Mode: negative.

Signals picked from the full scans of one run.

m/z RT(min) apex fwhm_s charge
744.839 0.71 1.5e2 3 1
503.906 0.71 1.5e2 3 -
616.885 0.71 1.2e2 3 1
504.900 0.71 1.1e2 3 1
288.929 0.72 8.4e2 5 1
402.908 0.72 6.0e2 4 1
516.887 0.72 5.9e2 4 1
174.952 0.72 4.6e2 5 -
500.909 0.72 4.1e2 4 -
532.864 0.72 3.9e2 4 1
502.909 0.72 3.1e2 3 -
630.864 0.72 2.8e2 4 1
418.886 0.72 2.8e2 4 -
501.911 0.72 2.7e2 4 -
386.932 0.72 2.6e2 3 -
388.932 0.72 1.6e2 4 -
776.797 0.72 1.4e2 3 1
387.934 0.72 1.3e2 4 -
548.844 0.72 1.3e2 4 1
874.800 0.72 1.2e2 3 1
519.880 0.72 1.2e2 3 -
890.780 0.72 9.8e1 4 1
615.894 0.72 9.1e1 3 -
146.958 0.72 8.1e1 3 -
520.874 0.72 7.8e1 4 -
764.811 0.72 7.1e1 3 -
1006.756 0.72 6.8e1 3 1
116.984 0.72 6.8e1 5 -
859.822 0.72 5.9e1 3 -
975.793 0.72 4.9e1 3 -
731.867 0.72 4.5e1 4 -
908.750 0.72 4.2e1 3 -
304.909 0.73 2.7e2 4 -
646.840 0.73 2.4e2 4 1
760.818 0.73 1.8e2 3 1
662.817 0.73 1.4e2 3 1
634.849 0.73 9.7e1 3 -
860.811 0.73 9.2e1 4 -
878.788 0.73 7.3e1 2 -
650.826 0.73 7.2e1 3 -
792.770 0.73 6.7e1 3 1
858.818 0.73 6.5e1 3 -
989.782 0.73 6.2e1 2 -
118.964 0.73 4.2e1 4 -
114.985 0.74 3.3e2 6 -
115.987 0.74 6.9e1 5 -
419.892 0.74 6.6e1 4 -
272.951 0.75 9.7e2 5 -
274.952 0.75 3.5e2 3 -
158.973 0.76 8.5e2 6 -
160.975 0.76 1.9e2 5 -
159.977 0.76 1.9e2 6 -
242.935 0.77 8.5e2 3 1
410.854 0.77 5.2e2 2 -
258.914 0.77 2.2e2 3 -
328.896 0.77 2.2e2 2 -
494.814 0.77 1.8e2 2 -
662.735 0.77 1.8e2 2 -
830.653 0.77 1.5e2 2 -
145.929 0.77 7.4e1 3 -
190.926 0.77 5.2e1 2 -
784.660 0.78 8.9e1 2 -
1120.498 0.78 5.8e1 2 -
548.754 0.79 1.0e3 4 -
464.795 0.79 9.9e2 4 -
716.674 0.79 8.3e2 3 -
632.713 0.79 8.2e2 4 -
800.633 0.79 7.1e2 4 -
884.592 0.79 5.7e2 3 -
802.633 0.79 5.5e2 3 -
550.753 0.79 5.1e2 3 -
718.673 0.79 4.5e2 4 -
634.713 0.79 4.4e2 4 -
466.793 0.79 4.2e2 4 -
886.596 0.79 4.2e2 3 -
382.834 0.79 4.1e2 4 -
1054.515 0.79 3.9e2 3 -
970.555 0.79 3.7e2 3 -
1052.514 0.79 3.4e2 3 1
1138.474 0.79 3.3e2 3 1
1136.476 0.79 3.2e2 2 -
1306.399 0.79 2.7e2 4 -
1220.433 0.79 2.4e2 3 -
804.635 0.79 2.0e2 3 -
1474.313 0.79 2.0e2 3 -
1304.397 0.79 2.0e2 3 1
1558.274 0.79 1.7e2 3 -
112.984 0.79 1.6e2 4 -
972.554 0.79 1.6e2 3 -
1391.354 0.79 1.5e2 3 1
1223.426 0.79 1.4e2 3 -
364.863 0.79 1.3e2 3 -
552.751 0.79 1.1e2 3 -
280.904 0.79 1.1e2 3 -
1348.373 0.79 1.1e2 2 -
786.658 0.79 6.3e1 2 -
196.943 0.79 5.6e1 3 -
380.835 0.79 1.3e3 4 -
890.552 0.79 5.9e2 2 -
212.917 0.79 5.8e2 3 -
